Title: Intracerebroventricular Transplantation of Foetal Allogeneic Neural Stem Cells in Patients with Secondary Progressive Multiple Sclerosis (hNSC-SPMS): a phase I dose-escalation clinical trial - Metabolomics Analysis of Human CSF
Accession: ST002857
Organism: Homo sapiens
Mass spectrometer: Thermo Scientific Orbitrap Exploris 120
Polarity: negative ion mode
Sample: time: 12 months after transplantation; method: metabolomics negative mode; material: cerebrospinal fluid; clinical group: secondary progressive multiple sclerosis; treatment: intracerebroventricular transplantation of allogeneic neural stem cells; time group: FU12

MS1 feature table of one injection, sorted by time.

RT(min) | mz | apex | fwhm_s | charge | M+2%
2.39 | 129.0557 | 1.3e5 | 5 | - | -
2.39 | 211.0463 | 1.1e6 | 1 | - | -
2.39 | 169.0344 | 8.5e5 | 1 | - | -
2.39 | 359.0474 | 8.0e5 | 1 | - | -
2.39 | 300.0256 | 6.2e5 | 2 | - | -
2.39 | 119.9470 | 3.2e5 | 1 | - | -
2.39 | 649.0892 | 3.0e5 | 2 | - | -
2.39 | 121.0295 | 1.9e5 | 3 | - | -
2.39 | 88.0040 | 1.8e5 | 3 | - | -
2.39 | 150.9888 | 1.7e5 | 1 | - | -
2.39 | 163.0401 | 1.4e5 | 7 | - | -
2.40 | 450.0927 | 1.4e6 | 1 | 1 | -
2.40 | 595.1017 | 8.9e5 | 2 | 1 | 25
2.40 | 247.0439 | 8.5e5 | 1 | - | -
2.40 | 89.0244 | 6.5e5 | 2 | - | -
2.40 | 520.1038 | 4.2e5 | 3 | - | -
2.40 | 469.2829 | 4.0e5 | 2 | - | -
2.40 | 282.9951 | 3.5e5 | 2 | - | -
2.40 | 648.1278 | 2.6e5 | 3 | - | -
2.40 | 94.9808 | 2.5e5 | 4 | - | -
2.40 | 484.9958 | 2.5e5 | 1 | - | -
2.40 | 521.1007 | 2.2e5 | 2 | - | -
2.40 | 822.1159 | 2.2e5 | 2 | - | -
2.40 | 101.0244 | 2.2e5 | 8 | - | -
2.40 | 405.3043 | 1.9e5 | 2 | - | -
2.40 | 84.9512 | 1.9e5 | 5 | - | -
2.40 | 677.4489 | 1.7e5 | 5 | - | -
2.40 | 588.3416 | 1.7e5 | 17 | - | -
2.40 | 779.5165 | 1.7e5 | 4 | - | -
2.40 | 535.4030 | 1.7e5 | 3 | - | -
2.40 | 112.9550 | 1.6e5 | 3 | - | -
2.40 | 277.1844 | 1.6e5 | 3 | - | -
2.40 | 677.5491 | 1.5e5 | 4 | - | -
2.40 | 551.3629 | 1.5e5 | 3 | - | -
2.40 | 266.1513 | 1.2e5 | 4 | - | -
2.40 | 155.0017 | 5.0e5 | 7 | - | -
2.40 | 409.2542 | 4.3e5 | 1 | - | -
2.40 | 527.2535 | 2.3e5 | 4 | - | -
2.40 | 670.1751 | 2.0e5 | 4 | - | -
2.40 | 160.0377 | 1.9e5 | 7 | - | -
2.40 | 393.1045 | 1.9e5 | 2 | - | -
2.40 | 93.0207 | 1.8e5 | 3 | - | -
2.40 | 103.0037 | 1.7e5 | 5 | - | -
2.40 | 612.3860 | 1.6e5 | 2 | - | -
2.40 | 365.0880 | 1.5e5 | 3 | - | -
2.41 | 407.2569 | 1.4e6 | 1 | - | -
2.41 | 417.2858 | 3.9e5 | 1 | - | -
2.41 | 135.9710 | 2.4e5 | 3 | - | -
2.41 | 199.1703 | 1.7e5 | 3 | - | -
2.41 | 523.1165 | 1.4e6 | 1 | - | -
2.41 | 509.1009 | 1.3e6 | 1 | - | -
2.41 | 445.0848 | 1.2e6 | 1 | - | -
2.41 | 376.0408 | 1.1e6 | 1 | - | -
2.41 | 302.0050 | 1.1e6 | 1 | - | -
2.41 | 389.2920 | 4.9e5 | 4 | - | -
2.41 | 524.0627 | 2.9e5 | 1 | - | -
2.41 | 269.2122 | 2.5e5 | 2 | - | -
2.41 | 821.1162 | 2.2e5 | 3 | - | -
2.41 | 483.0409 | 2.1e5 | 1 | - | -
2.41 | 525.0592 | 1.7e5 | 2 | - | -
2.42 | 437.0250 | 1.2e6 | 1 | 1 | -
2.42 | 127.8973 | 1.2e5 | 1 | - | -
2.42 | 585.0989 | 1.4e6 | 1 | 1 | 34
2.42 | 539.0934 | 1.2e6 | 1 | 1 | 20
2.42 | 581.1042 | 1.0e6 | 1 | 1 | 40
2.42 | 662.0559 | 6.6e5 | 2 | - | -
2.42 | 531.0466 | 6.4e5 | 1 | 1 | -
2.42 | 453.0369 | 5.1e5 | 2 | - | -
2.42 | 466.0896 | 4.5e5 | 2 | - | -
2.42 | 495.0489 | 4.4e5 | 2 | - | -
2.42 | 305.9636 | 3.7e5 | 2 | - | -
2.42 | 232.9246 | 3.6e5 | 2 | - | -
2.42 | 653.0872 | 2.3e5 | 2 | - | -
2.42 | 664.0539 | 2.3e5 | 2 | - | -
2.42 | 443.0627 | 1.9e5 | 1 | - | -
2.43 | 92.0216 | 7.7e5 | 2 | - | -
2.43 | 147.9589 | 1.7e5 | 2 | - | -
2.43 | 583.0289 | 3.6e5 | 2 | - | -
2.43 | 321.0626 | 2.6e5 | 3 | - | -
2.43 | 662.0248 | 2.6e5 | 1 | - | -
2.43 | 649.0889 | 1.9e5 | 1 | - | -
2.43 | 495.3175 | 1.0e5 | 2 | - | -
2.44 | 205.1597 | 1.2e6 | 1 | - | -
2.44 | 74.9908 | 1.2e6 | 2 | - | -
2.44 | 505.0517 | 7.2e5 | 1 | 1 | -
2.44 | 136.8632 | 5.4e5 | 3 | - | -
2.44 | 533.3518 | 5.4e5 | 4 | 1 | -
2.44 | 465.3073 | 4.7e5 | 2 | - | -
2.44 | 299.0988 | 4.7e5 | 2 | - | -
2.44 | 611.3835 | 4.4e5 | 2 | - | -
2.44 | 781.0949 | 4.2e5 | 3 | 1 | 84
2.44 | 93.0013 | 3.9e5 | 3 | - | -
2.44 | 473.3852 | 3.9e5 | 2 | - | -
2.44 | 787.0520 | 3.2e5 | 1 | - | -
2.44 | 785.0534 | 2.9e5 | 2 | - | -
2.44 | 243.0533 | 2.7e5 | 3 | - | -
2.44 | 786.0535 | 2.5e5 | 2 | - | -
2.44 | 773.2039 | 2.5e5 | 3 | - | -
2.44 | 215.0329 | 1.7e5 | 5 | - | -
2.44 | 92.0216 | 1.1e6 | 2 | - | -
2.44 | 298.0508 | 1.1e6 | 2 | - | -
2.44 | 409.2726 | 1.1e6 | 2 | - | -
2.44 | 745.1186 | 9.3e5 | 2 | 1 | 47
2.44 | 226.0615 | 8.6e5 | 2 | - | -
2.44 | 317.0723 | 8.4e5 | 3 | - | -
2.44 | 639.0313 | 6.4e5 | 2 | - | -
2.44 | 300.0257 | 5.9e5 | 1 | - | -
2.44 | 663.0564 | 5.2e5 | 2 | - | -
2.44 | 211.0464 | 4.1e5 | 2 | - | -
2.44 | 419.3017 | 4.0e5 | 1 | - | -
2.44 | 169.0345 | 3.5e5 | 2 | - | -
2.44 | 726.1785 | 3.5e5 | 3 | - | -
2.44 | 441.2630 | 3.2e5 | 7 | - | -
2.44 | 655.0680 | 2.9e5 | 2 | - | -
2.44 | 549.2895 | 2.8e5 | 3 | - | -
2.44 | 236.0962 | 2.7e5 | 9 | - | -
2.44 | 74.9900 | 2.3e5 | 5 | - | -
2.44 | 611.3290 | 2.0e5 | 8 | - | -
2.45 | 573.0910 | 9.4e5 | 4 | 1 | 72
2.45 | 168.0411 | 8.4e5 | 2 | - | -
2.45 | 241.0390 | 7.5e5 | 1 | - | -
2.45 | 301.0232 | 6.0e5 | 1 | - | -
2.45 | 227.0587 | 5.6e5 | 2 | - | -
2.45 | 727.1793 | 2.9e5 | 3 | - | -
2.45 | 173.0251 | 2.1e5 | 4 | - | -
2.45 | 163.0401 | 2.1e5 | 2 | - | -
2.45 | 359.0839 | 1.8e5 | 4 | - | -
2.45 | 955.1212 | 1.3e5 | 4 | - | -
2.45 | 309.1744 | 1.3e5 | 3 | - | -
2.45 | 293.1793 | 1.2e5 | 3 | - | -
2.45 | 167.0200 | 1.6e5 | 2 | - | -
2.46 | 523.0621 | 1.0e6 | 1 | 1 | 23
2.46 | 433.0664 | 1.0e6 | 1 | - | -
2.46 | 228.9661 | 8.2e5 | 1 | - | -
2.46 | 421.3091 | 7.5e5 | 3 | 1 | 29
2.46 | 445.0848 | 5.7e5 | 2 | - | -
2.46 | 302.0051 | 5.4e5 | 1 | - | -
2.46 | 509.1007 | 5.2e5 | 1 | - | -
2.46 | 303.0026 | 5.2e5 | 1 | - | -
2.46 | 859.0912 | 3.3e5 | 5 | - | -
2.46 | 560.0388 | 3.2e5 | 4 | - | -
2.46 | 597.0809 | 3.0e5 | 2 | - | -
2.46 | 431.3377 | 2.9e5 | 3 | - | -
2.46 | 377.0390 | 2.3e5 | 1 | - | -
2.46 | 512.3619 | 2.3e5 | 9 | - | -
2.46 | 435.0633 | 2.3e5 | 1 | - | -
2.46 | 583.0838 | 1.7e5 | 2 | - | -
2.46 | 503.0656 | 5.0e5 | 1 | - | -
2.46 | 561.0357 | 4.4e5 | 4 | - | -
2.46 | 586.0577 | 2.5e5 | 4 | - | -
2.46 | 524.1166 | 2.1e5 | 2 | - | -
2.46 | 157.1234 | 8.9e4 | 6 | - | -
2.46 | 731.0666 | 9.7e5 | 6 | - | -
2.46 | 607.4433 | 6.8e5 | 1 | - | -
2.46 | 673.5627 | 5.2e5 | 1 | - | -
2.46 | 281.1734 | 4.7e5 | 1 | - | -
2.46 | 858.0937 | 3.1e5 | 3 | - | -
2.46 | 822.1167 | 1.6e5 | 4 | - | -
2.46 | 649.0520 | 1.4e5 | 1 | - | -
2.47 | 126.9647 | 7.6e5 | 44 | - | -
2.47 | 299.2592 | 7.6e5 | 2 | - | -
2.47 | 580.3394 | 3.7e5 | 2 | - | -
2.47 | 857.0925 | 3.3e5 | 5 | - | -
2.47 | 433.0121 | 2.6e5 | 4 | - | -
2.47 | 598.0816 | 2.0e5 | 2 | - | -
2.47 | 129.0557 | 1.3e5 | 6 | - | -
2.47 | 147.9588 | 1.3e5 | 6 | - | -
2.47 | 797.1268 | 1.3e5 | 2 | - | -
2.47 | 419.1516 | 9.5e4 | 6 | - | -
2.47 | 845.6368 | 9.2e4 | 2 | - | -
2.47 | 539.3260 | 8.1e4 | 6 | - | -
2.47 | 732.0667 | 7.8e5 | 5 | 1 | 34
2.47 | 888.6236 | 2.9e5 | 1 | - | -
2.47 | 860.0905 | 2.4e5 | 3 | 1 | -
2.47 | 247.0440 | 1.2e5 | 1 | - | -
2.47 | 462.1162 | 9.6e4 | 6 | - | -
2.47 | 224.8035 | 9.3e4 | 4 | - | -
2.47 | 618.4845 | 8.6e4 | 6 | - | -
2.48 | 433.1027 | 1.4e6 | 2 | 1 | 15
2.48 | 326.1877 | 2.3e5 | 10 | - | -
2.48 | 169.8336 | 2.0e5 | 4 | - | -
2.48 | 167.8367 | 1.7e5 | 6 | - | -
2.48 | 411.1695 | 1.4e5 | 2 | - | -
2.48 | 112.9550 | 1.3e5 | 5 | - | -
2.48 | 779.5168 | 1.1e5 | 4 | - | -
2.48 | 663.5059 | 1.1e5 | 2 | - | -
2.48 | 573.1079 | 9.0e4 | 2 | - | -
2.48 | 401.1407 | 8.3e4 | 6 | - | -
2.48 | 223.7982 | 8.1e4 | 4 | - | -
2.48 | 317.0547 | 3.2e5 | 2 | - | -
2.48 | 785.0534 | 2.6e5 | 1 | 1 | -
2.48 | 431.0327 | 1.9e5 | 2 | 1 | -
2.48 | 340.2032 | 1.6e5 | 2 | - | -
2.48 | 526.2029 | 1.2e5 | 6 | - | -
2.48 | 944.1854 | 1.1e5 | 4 | 1 | -
2.48 | 110.9758 | 6.9e4 | 6 | - | -
2.49 | 427.0673 | 7.9e5 | 2 | 1 | -
2.49 | 559.0388 | 7.2e5 | 4 | - | -
2.49 | 316.0569 | 4.6e5 | 1 | - | -
2.49 | 248.0799 | 4.1e5 | 8 | 2 | -
